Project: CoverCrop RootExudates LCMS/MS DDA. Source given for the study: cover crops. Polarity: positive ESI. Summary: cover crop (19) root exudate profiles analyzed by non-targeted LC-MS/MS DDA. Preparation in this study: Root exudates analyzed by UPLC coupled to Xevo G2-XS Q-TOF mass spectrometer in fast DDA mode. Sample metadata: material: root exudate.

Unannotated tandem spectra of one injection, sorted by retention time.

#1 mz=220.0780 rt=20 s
[203.1106, 5]|[202.0477, 5]|[201.0495, 4]|[198.0898, 6]|[184.9678, 5]|[184.9578, 12]|[183.9691, 9]|[182.9603, 6]|[159.1107, 5]|[159.0215, 6]|[144.0737, 11]|[143.9463, 9]|[143.0769, 4]|[142.0715, 16]|[142.0181, 5]|[140.9858, 12]|[140.9749, 25]|[139.9783, 6]|[139.9684, 5]|[139.0529, 4]|[139.0042, 5]|[138.0466, 10]|[137.0447, 10]|[134.0479, 5]|[132.0839, 5]|[128.0659, 11]|[110.9592, 100]|[109.9632, 64]|[109.9562, 10]|[108.9652, 6]|[99.9766, 4]|[98.9790, 5]|[94.9389, 5]|[93.0529, 6]|[92.0506, 5]|[81.9749, 5]

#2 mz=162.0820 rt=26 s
[103.0960, 11]|[103.0440, 19]|[103.0375, 20]|[102.9984, 8]|[102.0914, 100]|[100.0731, 11]|[86.0318, 4]|[85.0353, 20]|[85.0280, 45]|[60.0815, 6]|[58.0666, 5]

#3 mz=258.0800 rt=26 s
[184.0758, 9]|[184.0676, 4]|[166.0734, 4]|[166.0665, 17]|[125.0010, 82]|[105.1088, 5]|[104.1074, 100]|[98.9855, 5]|[86.0961, 13]

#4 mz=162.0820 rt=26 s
[104.0444, 6]|[103.0492, 8]|[103.0423, 22]|[103.0356, 15]|[102.0930, 100]|[85.0341, 10]|[85.0285, 42]|[58.0658, 7]|[57.0348, 5]

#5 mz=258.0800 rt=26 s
[184.0704, 13]|[166.0648, 19]|[125.0009, 71]|[105.1116, 7]|[104.1070, 100]|[98.9832, 5]|[86.0999, 9]|[86.0939, 9]

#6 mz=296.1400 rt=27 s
[278.1201, 11]|[256.9946, 10]|[242.1071, 17]|[195.0825, 10]|[187.8916, 9]|[180.9879, 10]|[176.1330, 100]|[163.0390, 9]|[160.9864, 10]|[155.0672, 9]|[147.0033, 17]|[143.0075, 18]|[134.0946, 11]|[127.0813, 11]|[117.9748, 8]|[116.0705, 12]|[110.0284, 9]|[104.1050, 9]|[98.0831, 8]|[87.0284, 8]|[72.0427, 8]|[69.0392, 8]

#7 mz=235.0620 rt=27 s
[160.0602, 14]|[149.0015, 10]|[132.0669, 100]|[114.0577, 26]|[104.0748, 6]|[102.0618, 14]|[102.0549, 55]|[86.0625, 23]|[74.0588, 12]|[56.0504, 17]

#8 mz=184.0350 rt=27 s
[156.0845, 4]|[139.0762, 7]|[127.0755, 8]|[125.0044, 10]|[104.1148, 43]|[104.1070, 100]|[98.9881, 11]|[86.0965, 11]

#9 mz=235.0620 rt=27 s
[160.0563, 7]|[133.0834, 6]|[132.0703, 37]|[132.0638, 100]|[130.0484, 5]|[114.0571, 14]|[104.0690, 7]|[102.0555, 66]|[88.0429, 11]|[86.0608, 29]|[56.0506, 21]

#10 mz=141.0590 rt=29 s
[99.0703, 7]|[99.0650, 13]|[85.0520, 26]|[82.0410, 100]|[68.0238, 12]

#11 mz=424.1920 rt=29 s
[406.2075, 21]|[262.1665, 6]|[245.1582, 9]|[244.1547, 100]|[226.1440, 20]

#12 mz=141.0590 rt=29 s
[141.0563, 5]|[123.0960, 7]|[115.0590, 4]|[100.0750, 5]|[99.0778, 5]|[99.0687, 8]|[96.0783, 4]|[86.0368, 9]|[85.0521, 36]|[83.0416, 6]|[82.0401, 100]|[68.0302, 4]|[68.0231, 11]|[60.0611, 5]|[57.0440, 6]

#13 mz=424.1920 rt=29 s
[407.2132, 5]|[406.2076, 30]|[262.1667, 5]|[245.1579, 9]|[244.1548, 100]|[226.1449, 14]

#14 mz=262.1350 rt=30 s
[245.1587, 10]|[244.1546, 100]|[226.1448, 12]|[162.0777, 9]|[144.0662, 25]|[127.0397, 7]|[115.0396, 8]|[112.1127, 6]|[97.0289, 20]|[96.0445, 15]

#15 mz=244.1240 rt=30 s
[226.1449, 24]|[184.1392, 4]|[162.0800, 11]|[145.0492, 5]|[144.0681, 49]|[127.0411, 28]|[126.0607, 4]|[126.0524, 6]|[115.0401, 29]|[112.1162, 10]|[112.1097, 8]|[103.0414, 4]|[100.1143, 10]|[98.0659, 7]|[97.0294, 100]|[96.0500, 12]|[96.0437, 42]|[85.0312, 7]|[84.0429, 6]|[83.0859, 15]|[81.0323, 5]|[69.0366, 6]|[55.0542, 9]

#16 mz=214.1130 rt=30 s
[196.1396, 13]|[196.0610, 4]|[168.1642, 6]|[132.0668, 43]|[131.0951, 6]|[130.0511, 6]|[114.0564, 100]|[110.0992, 5]|[110.0918, 7]|[101.0282, 4]|[98.0986, 7]|[85.0307, 38]|[85.0254, 14]|[84.0453, 11]|[83.0902, 8]|[83.0841, 20]|[72.0470, 48]|[72.0383, 11]|[68.0503, 4]|[55.0548, 12]

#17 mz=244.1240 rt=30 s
[226.1483, 21]|[226.1378, 7]|[162.0788, 15]|[145.0519, 5]|[144.0672, 44]|[127.0401, 20]|[126.0549, 6]|[115.0396, 28]|[114.0954, 7]|[114.0559, 4]|[112.1161, 4]|[100.1155, 5]|[98.0975, 5]|[98.0619, 10]|[97.0290, 100]|[96.0456, 52]|[85.0312, 6]|[84.0448, 10]|[83.0863, 27]|[72.0422, 4]|[69.0344, 9]

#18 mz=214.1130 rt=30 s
[196.1357, 6]|[172.0988, 7]|[152.0506, 5]|[136.0905, 4]|[134.0982, 6]|[132.0721, 41]|[132.0644, 54]|[116.0741, 5]|[116.0640, 4]|[115.0578, 10]|[115.0471, 10]|[114.0629, 47]|[114.0555, 79]|[114.0504, 49]|[111.0634, 4]|[109.1086, 7]|[107.0839, 7]|[102.0592, 10]|[98.1028, 9]|[98.0953, 12]|[97.0266, 11]|[86.0382, 7]|[85.0288, 100]|[84.0403, 7]|[83.0872, 52]|[81.0729, 5]|[81.0680, 6]|[73.0512, 5]|[72.0481, 52]|[72.0429, 53]|[69.0404, 7]|[60.0436, 6]|[55.0540, 22]

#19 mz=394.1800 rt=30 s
[376.2117, 5]|[376.1987, 13]|[245.1587, 9]|[244.1547, 100]|[226.1454, 15]

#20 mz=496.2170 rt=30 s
[479.2366, 12]|[478.2306, 80]|[346.1994, 5]|[346.1852, 8]|[232.1554, 20]|[215.1499, 11]|[214.1441, 100]

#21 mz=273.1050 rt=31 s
[255.1308, 6]|[255.1217, 11]|[241.1380, 4]|[213.1029, 14]|[176.1022, 6]|[173.0478, 8]|[169.0675, 6]|[148.0505, 10]|[147.0445, 100]|[128.1054, 4]|[127.1061, 22]|[127.0979, 54]|[126.0988, 7]|[126.0908, 6]|[119.0590, 8]|[119.0553, 16]|[119.0483, 27]|[112.1123, 7]|[110.0767, 8]|[110.0713, 24]|[100.0869, 4]|[97.0345, 4]|[84.0508, 10]

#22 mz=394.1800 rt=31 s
[376.1984, 15]|[245.1571, 7]|[244.1557, 100]|[227.1516, 4]|[226.1438, 18]|[214.1442, 5]

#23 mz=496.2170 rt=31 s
[478.2292, 63]|[346.1886, 10]|[232.1568, 46]|[215.1500, 15]|[214.1447, 100]|[196.1337, 6]|[133.0650, 6]|[133.0532, 4]

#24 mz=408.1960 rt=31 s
[273.1363, 6]|[262.1678, 10]|[245.1575, 12]|[244.1546, 100]|[226.1452, 18]

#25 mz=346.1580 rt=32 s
[329.1717, 6]|[328.0047, 5]|[273.0110, 6]|[231.0241, 5]|[215.1472, 19]|[214.1454, 100]|[199.0277, 5]|[198.0071, 7]|[197.1440, 21]|[196.1275, 6]|[185.0312, 5]|[157.0288, 5]|[152.1086, 4]|[133.0686, 4]|[132.0719, 5]|[132.0656, 22]|[132.0562, 7]|[131.0817, 5]|[114.0579, 7]|[112.1109, 4]|[110.9838, 7]|[83.0912, 4]|[73.0267, 5]|[72.0437, 5]

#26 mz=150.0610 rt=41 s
[135.0665, 70]|[134.0606, 60]|[120.0449, 13]|[118.0665, 17]|[118.0481, 9]|[117.0563, 9]|[108.0572, 10]|[107.0498, 100]|[106.0736, 7]|[106.0652, 8]|[103.0563, 6]|[92.0527, 4]|[91.0595, 26]|[91.0536, 46]|[90.0475, 11]|[77.0438, 8]|[77.0357, 7]

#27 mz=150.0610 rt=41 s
[136.0710, 5]|[135.0738, 16]|[135.0662, 28]|[134.0607, 39]|[133.0627, 4]|[120.0468, 16]|[119.0491, 5]|[118.0677, 8]|[118.0602, 6]|[117.0619, 5]|[109.0645, 4]|[108.0568, 9]|[107.0499, 100]|[106.0697, 5]|[91.0555, 65]|[79.0619, 7]|[77.0382, 11]

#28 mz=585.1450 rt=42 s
[568.1068, 7]|[525.1140, 9]|[519.1078, 7]|[509.1564, 8]|[472.1471, 7]|[454.1392, 8]|[423.0845, 10]|[420.1211, 17]|[419.1268, 100]|[419.1080, 40]|[384.3151, 8]|[357.1313, 8]|[269.0620, 8]|[145.0463, 6]|[130.0381, 9]|[100.1088, 7]

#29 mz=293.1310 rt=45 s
[275.1511, 5]|[204.1037, 5]|[147.1267, 9]|[147.0455, 100]|[129.1162, 19]|[120.0544, 10]|[119.0498, 19]|[113.0695, 5]

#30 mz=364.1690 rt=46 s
[346.2041, 6]|[346.1860, 16]|[232.1517, 5]|[215.1445, 12]|[214.1452, 100]|[197.1443, 4]

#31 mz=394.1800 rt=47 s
[377.0987, 5]|[376.1895, 5]|[358.1892, 7]|[332.0069, 14]|[302.0248, 6]|[292.8100, 5]|[291.8379, 5]|[277.1678, 13]|[271.8300, 5]|[257.0032, 6]|[245.1508, 11]|[244.1562, 100]|[236.9337, 7]|[226.1488, 14]|[172.1384, 6]|[166.0522, 6]|[127.0404, 12]|[113.0769, 5]|[97.0345, 6]|[97.0204, 5]

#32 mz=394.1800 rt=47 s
[377.1952, 6]|[376.1999, 10]|[376.1797, 7]|[358.1941, 5]|[358.1761, 7]|[340.1757, 6]|[298.1549, 20]|[278.8626, 5]|[263.0091, 5]|[262.9953, 5]|[245.1618, 62]|[244.1537, 100]|[244.1327, 5]|[243.0445, 5]|[236.0616, 5]|[227.1490, 6]|[226.1515, 28]|[226.1222, 8]|[214.1423, 5]|[214.1344, 7]|[193.0815, 5]|[178.1241, 6]|[144.0663, 6]|[73.0296, 5]

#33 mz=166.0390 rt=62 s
[149.0549, 5]|[149.0431, 5]|[138.0408, 12]|[122.0975, 15]|[120.0882, 13]|[105.0722, 5]|[103.0519, 4]|[92.0478, 5]|[88.9537, 8]|[84.9606, 100]|[83.9316, 5]|[77.0358, 4]|[68.0151, 5]

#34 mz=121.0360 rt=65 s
[119.0410, 5]|[103.0536, 29]|[102.0438, 4]|[94.0364, 6]|[92.0579, 4]|[91.0559, 46]|[77.0400, 100]|[51.0268, 12]|[51.0222, 7]

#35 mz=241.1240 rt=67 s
[214.1565, 9]|[196.0949, 81]|[179.9991, 12]|[168.1028, 8]|[158.0876, 12]|[154.0945, 22]|[149.0307, 8]|[144.1017, 17]|[144.0945, 11]|[142.9148, 9]|[128.1086, 100]|[127.0658, 10]|[116.1015, 9]|[112.0871, 16]|[91.0529, 8]|[84.0847, 66]|[84.0709, 11]|[70.0606, 18]|[69.0337, 10]|[58.0649, 17]

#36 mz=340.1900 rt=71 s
[280.0731, 6]|[203.0538, 7]|[197.8941, 6]|[195.0207, 6]|[192.9750, 8]|[192.9102, 6]|[187.1229, 16]|[179.0758, 16]|[169.0112, 6]|[162.0572, 12]|[160.0786, 7]|[152.1101, 9]|[152.1021, 11]|[121.0652, 100]|[100.1162, 14]|[98.0956, 7]|[96.9389, 7]|[70.0693, 7]

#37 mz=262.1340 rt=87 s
[244.1551, 100]|[226.1503, 4]|[226.1432, 14]|[162.0814, 5]|[162.0717, 7]|[145.0586, 5]|[144.0690, 20]|[127.0356, 6]|[115.0413, 5]|[114.0541, 5]|[112.1129, 7]|[98.0681, 5]|[97.0314, 11]|[81.0364, 7]

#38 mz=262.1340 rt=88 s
[245.1587, 10]|[244.1531, 100]|[227.1550, 5]|[226.1387, 11]|[175.0584, 5]|[162.0851, 5]|[162.0779, 5]|[162.0684, 9]|[144.0641, 29]|[142.1207, 5]|[129.0129, 7]|[127.0629, 7]|[127.0392, 12]|[115.0395, 17]|[112.1179, 10]|[112.1094, 8]|[98.0406, 4]|[97.0272, 8]|[96.0432, 7]|[88.9924, 5]|[84.0516, 12]|[84.0438, 5]|[83.0931, 5]

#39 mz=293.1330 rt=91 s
[257.1642, 15]|[250.0064, 4]|[212.0905, 4]|[164.0669, 4]|[164.0296, 5]|[147.0444, 100]|[140.0766, 11]|[131.9413, 4]|[130.9827, 5]|[129.1205, 9]|[129.1130, 15]|[113.1155, 4]|[111.9696, 5]|[101.1128, 4]

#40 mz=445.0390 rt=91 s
[385.9308, 4]|[369.0117, 5]|[330.0323, 5]|[329.0776, 9]|[305.0787, 4]|[292.9571, 12]|[283.9070, 8]|[276.9412, 5]|[254.0088, 13]|[253.0184, 14]|[253.0002, 100]|[251.9876, 6]|[194.9621, 4]|[176.9497, 6]|[152.0504, 5]|[147.0547, 10]
